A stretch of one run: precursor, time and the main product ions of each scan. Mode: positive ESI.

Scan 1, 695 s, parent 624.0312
TALL, 50-100%: 622.029 | SHORT, 0-15%: 477.989, 540.004, 558.014

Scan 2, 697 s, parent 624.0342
TALL, 50-100%: 622.029 | SHORT, 0-15%: 477.987, 540.005, 558.019

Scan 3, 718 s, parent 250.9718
TALL, 50-100%: 115.960 | MEDIUM, 15-50%: 133.970 | SHORT, 0-15%: 97.993, 98.984, 99.991, 113.963, 114.961, 116.004, 116.961, 117.964, 156.888, 177.022, 203.941, 208.885

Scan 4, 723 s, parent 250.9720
TALL, 50-100%: 115.960 | MEDIUM, 15-50%: 133.971 | SHORT, 0-15%: 99.987, 113.962, 114.965, 115.983, 116.962, 117.960, 131.976, 167.924, 168.929, 177.911, 211.992, 241.084

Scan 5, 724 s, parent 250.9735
TALL, 50-100%: 115.960, 133.970 | MEDIUM, 15-50%: 152.944 | SHORT, 0-15%: 75.000, 94.981, 113.965, 116.964, 122.962, 135.965, 149.005, 151.979, 208.887, 224.128, 227.959

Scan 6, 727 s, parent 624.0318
TALL, 50-100%: 622.028 | MEDIUM, 15-50%: 540.006 | SHORT, 0-15%: 331.952, 393.971, 477.988, 558.017

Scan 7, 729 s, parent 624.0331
TALL, 50-100%: 622.029 | MEDIUM, 15-50%: 540.006 | SHORT, 0-15%: 477.987, 558.017

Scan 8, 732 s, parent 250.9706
TALL, 50-100%: 115.960 | MEDIUM, 15-50%: 113.963, 133.970 | SHORT, 0-15%: 97.968, 116.961, 156.891, 158.988, 164.013, 185.026, 185.927, 192.925, 198.876, 198.924, 200.841

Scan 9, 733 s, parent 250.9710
TALL, 50-100%: 115.960, 133.970 | SHORT, 0-15%: 97.990, 99.988, 111.987, 116.960, 131.974, 131.994, 150.962, 159.972, 167.916, 177.912, 193.915, 216.920

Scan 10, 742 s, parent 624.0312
TALL, 50-100%: 622.029 | SHORT, 0-15%: 477.989, 540.006, 558.016

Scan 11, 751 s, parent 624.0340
TALL, 50-100%: 622.029 | SHORT, 0-15%: 477.988, 540.005

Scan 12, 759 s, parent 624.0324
TALL, 50-100%: 622.029 | SHORT, 0-15%: 393.970, 477.989, 540.006, 558.013

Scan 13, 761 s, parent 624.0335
TALL, 50-100%: 622.029 | SHORT, 0-15%: 475.991, 477.989, 540.007, 558.015

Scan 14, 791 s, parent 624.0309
TALL, 50-100%: 622.029 | SHORT, 0-15%: 393.971, 475.993, 477.988, 540.005, 558.018

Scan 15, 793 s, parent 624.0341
TALL, 50-100%: 622.029 | SHORT, 0-15%: 393.970, 455.986, 475.992, 477.989, 540.005, 558.015

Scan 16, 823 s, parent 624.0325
TALL, 50-100%: 622.030 | SHORT, 0-15%: 455.986, 477.989, 540.005, 558.015

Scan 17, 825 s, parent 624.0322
TALL, 50-100%: 622.029 | SHORT, 0-15%: 393.970, 415.974, 475.990, 477.990, 540.006, 558.016

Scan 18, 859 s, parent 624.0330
TALL, 50-100%: 622.029 | MEDIUM, 15-50%: 540.006 | SHORT, 0-15%: 475.992, 477.988, 558.017

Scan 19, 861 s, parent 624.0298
TALL, 50-100%: 622.030 | SHORT, 0-15%: 477.987, 540.005, 622.114

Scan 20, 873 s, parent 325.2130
TALL, 50-100%: 325.214 | MEDIUM, 15-50%: 149.031, 192.873, 215.886, 323.190 | SHORT, 0-15%: 109.105, 115.967, 121.096, 136.148, 194.871, 230.871, 243.887, 268.934, 289.210

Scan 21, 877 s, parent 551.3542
TALL, 50-100%: 551.356 | SHORT, 0-15%: 57.071, 175.013, 186.087, 199.123, 293.199, 302.136, 327.231, 346.236, 350.297, 373.198, 377.225, 407.089, 409.117

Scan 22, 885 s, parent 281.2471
TALL, 50-100%: 149.025 | MEDIUM, 15-50%: 121.029, 149.136, 150.026, 240.153 | SHORT, 0-15%: 74.094, 122.109, 138.974, 153.126, 211.147, 211.171, 228.891, 235.268, 251.139

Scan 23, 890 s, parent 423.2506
TALL, 50-100%: 174.991, 185.010, 189.006, 359.209 | MEDIUM, 15-50%: 131.002, 143.002, 158.995, 170.995, 173.012, 176.984, 187.025, 199.025, 203.021, 341.197

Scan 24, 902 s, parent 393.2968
TALL, 50-100%: 149.023 | MEDIUM, 15-50%: 131.003, 150.027, 181.055, 393.297 | SHORT, 0-15%: 129.056, 140.000, 143.003, 169.030, 170.996, 174.988, 179.038, 184.890, 189.007

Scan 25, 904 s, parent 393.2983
TALL, 50-100%: 149.023 | SHORT, 0-15%: 121.033, 145.016, 150.029, 158.996, 167.035, 170.992, 173.014, 174.989, 184.985, 185.010, 189.006, 191.021, 209.083

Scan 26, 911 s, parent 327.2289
TALL, 50-100%: 327.228 | MEDIUM, 15-50%: 210.882, 215.891, 233.900, 243.891 | SHORT, 0-15%: 115.967, 235.894, 238.875, 245.878, 256.887, 258.887, 261.889, 281.193, 325.214

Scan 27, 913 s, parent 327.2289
TALL, 50-100%: 327.229 | MEDIUM, 15-50%: 117.961, 192.874, 194.868, 210.885, 215.888, 220.872, 222.865, 230.875, 233.901, 235.895, 243.885, 251.903, 253.915

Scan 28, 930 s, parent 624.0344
TALL, 50-100%: 622.030 | SHORT, 0-15%: 393.972, 475.992, 477.989, 540.007, 558.016

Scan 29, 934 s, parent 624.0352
TALL, 50-100%: 622.030 | MEDIUM, 15-50%: 540.007 | SHORT, 0-15%: 393.971, 415.973, 477.988, 558.019

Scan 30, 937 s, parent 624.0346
TALL, 50-100%: 622.029 | SHORT, 0-15%: 477.990, 540.004, 558.015

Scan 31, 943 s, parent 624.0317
TALL, 50-100%: 622.028 | SHORT, 0-15%: 477.988, 540.005, 558.019

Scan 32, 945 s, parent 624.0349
TALL, 50-100%: 622.029 | SHORT, 0-15%: 477.989, 540.005, 558.016

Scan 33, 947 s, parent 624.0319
TALL, 50-100%: 622.029 | SHORT, 0-15%: 393.969, 477.988, 540.005, 558.015

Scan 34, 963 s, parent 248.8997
TALL, 50-100%: 115.960 | MEDIUM, 15-50%: 113.967, 124.090, 133.969, 190.930 | SHORT, 0-15%: 96.934, 114.957, 125.090, 133.063, 141.959, 163.047, 164.915, 167.915, 227.959

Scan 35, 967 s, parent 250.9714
TALL, 50-100%: 115.960 | MEDIUM, 15-50%: 113.964, 133.970 | SHORT, 0-15%: 62.905, 96.936, 97.991, 114.960, 117.958, 166.979, 167.916, 191.892, 203.933, 208.952, 216.914

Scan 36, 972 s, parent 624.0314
TALL, 50-100%: 622.029 | SHORT, 0-15%: 393.969, 475.993, 477.987, 540.005, 558.013

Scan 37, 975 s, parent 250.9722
TALL, 50-100%: 115.961 | MEDIUM, 15-50%: 133.971, 167.917 | SHORT, 0-15%: 97.992, 113.963, 116.964, 117.959, 147.987, 150.996, 152.947, 183.925, 185.926, 203.941, 231.923

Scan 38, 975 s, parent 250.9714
TALL, 50-100%: 115.960 | MEDIUM, 15-50%: 133.968 | SHORT, 0-15%: 99.990, 121.065, 149.906, 152.917, 152.948, 167.921, 176.935, 194.924, 202.900, 203.936, 226.953, 228.954

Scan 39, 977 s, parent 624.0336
TALL, 50-100%: 622.029 | MEDIUM, 15-50%: 540.006 | SHORT, 0-15%: 477.989, 558.015

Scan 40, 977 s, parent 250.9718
TALL, 50-100%: 115.960 | MEDIUM, 15-50%: 113.964, 116.964, 133.970, 137.959 | SHORT, 0-15%: 96.938, 113.980, 117.961, 159.957, 167.920, 168.920, 170.107, 231.902, 239.897

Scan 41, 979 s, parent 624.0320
TALL, 50-100%: 622.029 | MEDIUM, 15-50%: 540.006 | SHORT, 0-15%: 393.971, 477.989, 558.016

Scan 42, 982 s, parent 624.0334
TALL, 50-100%: 622.028 | SHORT, 0-15%: 475.995, 477.989, 540.005, 558.016

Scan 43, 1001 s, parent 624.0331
TALL, 50-100%: 622.029 | MEDIUM, 15-50%: 540.005 | SHORT, 0-15%: 475.991, 477.987, 558.016

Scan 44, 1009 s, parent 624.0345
TALL, 50-100%: 622.029 | SHORT, 0-15%: 477.990, 540.006, 558.015

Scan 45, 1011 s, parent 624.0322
TALL, 50-100%: 622.029 | SHORT, 0-15%: 477.988, 540.005, 558.015

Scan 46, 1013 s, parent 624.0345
TALL, 50-100%: 622.029 | SHORT, 0-15%: 393.969, 477.988, 540.004, 558.015

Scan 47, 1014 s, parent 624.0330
TALL, 50-100%: 622.029 | SHORT, 0-15%: 393.970, 475.991, 477.988, 540.005, 558.017

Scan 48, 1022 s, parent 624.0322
TALL, 50-100%: 622.029 | SHORT, 0-15%: 477.987, 540.007, 558.017

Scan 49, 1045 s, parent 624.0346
TALL, 50-100%: 622.029 | MEDIUM, 15-50%: 540.006 | SHORT, 0-15%: 393.969, 477.988, 558.016

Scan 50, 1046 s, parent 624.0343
TALL, 50-100%: 622.030 | SHORT, 0-15%: 393.970, 477.989, 540.006, 558.017

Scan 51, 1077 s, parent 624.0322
TALL, 50-100%: 622.029 | SHORT, 0-15%: 455.988, 477.990, 540.005, 558.014

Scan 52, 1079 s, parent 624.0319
TALL, 50-100%: 622.029 | SHORT, 0-15%: 415.973, 477.989, 540.005

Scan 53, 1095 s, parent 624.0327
TALL, 50-100%: 622.029 | MEDIUM, 15-50%: 540.006 | SHORT, 0-15%: 455.987, 475.992, 477.989, 558.014

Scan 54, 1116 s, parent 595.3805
TALL, 50-100%: 595.377 | MEDIUM, 15-50%: 301.148, 313.210, 327.225 | SHORT, 0-15%: 149.046, 151.194, 223.019, 227.120, 231.091, 293.208, 295.188, 319.223, 336.004, 341.168

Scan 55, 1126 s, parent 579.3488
TALL, 50-100%: 579.348 | MEDIUM, 15-50%: 301.145, 327.226, 576.411 | SHORT, 0-15%: 119.083, 134.927, 140.080, 142.998, 269.231, 294.224, 301.086, 302.146, 337.180, 420.093

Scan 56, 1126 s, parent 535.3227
TALL, 50-100%: 535.324 | SHORT, 0-15%: 140.080, 195.066, 209.027, 235.094, 264.259, 279.161, 282.282, 300.924, 327.129, 332.345, 338.011, 357.210, 387.701

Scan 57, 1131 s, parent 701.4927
TALL, 50-100%: 327.226, 373.231 | MEDIUM, 15-50%: 328.229, 374.235 | SHORT, 0-15%: 90.978, 208.967, 221.038, 351.252, 371.163, 371.215, 371.255, 372.154, 373.286, 375.241

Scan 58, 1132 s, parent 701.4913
TALL, 50-100%: 327.226, 373.232 | MEDIUM, 15-50%: 328.228, 374.234 | SHORT, 0-15%: 200.115, 284.817, 327.273, 351.251, 352.251, 355.012, 371.160, 371.248, 372.879, 699.329

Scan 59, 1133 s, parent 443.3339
TALL, 50-100%: 443.332 | SHORT, 0-15%: 111.080, 134.988, 174.992, 222.144, 228.890, 238.066, 259.986, 318.149, 327.204, 327.228, 327.294, 399.189, 440.414

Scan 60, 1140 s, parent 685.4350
TALL, 50-100%: 685.433 | SHORT, 0-15%: 161.131, 178.111, 205.157, 241.217, 252.089, 266.267, 271.076, 275.278, 328.230, 337.209, 339.168, 410.766, 683.549

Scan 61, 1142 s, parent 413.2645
TALL, 50-100%: 371.168, 410.472 | MEDIUM, 15-50%: 131.000, 143.998, 155.021, 183.183, 231.031, 301.139, 313.202, 333.792, 373.347, 393.322, 411.309, 411.477

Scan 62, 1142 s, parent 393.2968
TALL, 50-100%: 149.022 | MEDIUM, 15-50%: 133.074, 150.028, 158.994, 174.987, 175.989, 177.005, 181.056, 185.010, 189.010, 221.086, 253.065, 331.179 | SHORT, 0-15%: 187.027

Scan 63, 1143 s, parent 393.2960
TALL, 50-100%: 149.023 | MEDIUM, 15-50%: 170.997, 173.011, 174.991, 181.052 | SHORT, 0-15%: 129.101, 145.015, 150.025, 158.996, 177.002, 199.006, 313.162, 323.254, 393.301

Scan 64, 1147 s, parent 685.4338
TALL, 50-100%: 685.434 | MEDIUM, 15-50%: 683.427 | SHORT, 0-15%: 97.101, 140.073, 161.068, 184.890, 262.016, 286.821, 331.830, 355.178, 371.157, 413.119, 532.822, 654.309

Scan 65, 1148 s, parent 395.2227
TALL, 50-100%: 158.995, 170.995, 174.990, 181.053, 189.006 | MEDIUM, 15-50%: 173.010, 176.985, 177.002, 184.985, 185.012, 199.025, 313.164, 331.180, 349.186

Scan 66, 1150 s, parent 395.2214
TALL, 50-100%: 158.996, 173.011, 174.990, 184.986, 185.009, 189.005 | MEDIUM, 15-50%: 131.001, 156.979, 170.995, 176.985, 187.023, 199.001, 199.026, 313.166

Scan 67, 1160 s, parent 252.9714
TALL, 50-100%: 115.965 | MEDIUM, 15-50%: 117.957, 133.974 | SHORT, 0-15%: 107.086, 116.969, 126.969, 136.097, 141.074, 144.005, 171.871, 173.020, 183.882, 201.895, 213.043

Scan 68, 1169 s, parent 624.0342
TALL, 50-100%: 622.029 | MEDIUM, 15-50%: 540.007 | SHORT, 0-15%: 393.971, 475.992, 477.989

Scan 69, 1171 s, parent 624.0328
TALL, 50-100%: 622.029 | MEDIUM, 15-50%: 540.006 | SHORT, 0-15%: 455.990, 477.989, 558.017

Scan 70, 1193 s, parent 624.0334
TALL, 50-100%: 622.029 | SHORT, 0-15%: 393.969, 477.989, 540.006, 558.015

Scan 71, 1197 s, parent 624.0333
TALL, 50-100%: 622.029 | SHORT, 0-15%: 477.989, 540.006, 558.016

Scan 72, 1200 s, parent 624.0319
TALL, 50-100%: 622.029 | SHORT, 0-15%: 393.970, 477.989, 540.006, 558.015

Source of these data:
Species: Homo sapiens
Instrument: maXis
Study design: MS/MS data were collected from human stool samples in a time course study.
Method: maXis instrument, MS/MS
Material: stool
Project: Human Stool Study from Human Stool
MassIVE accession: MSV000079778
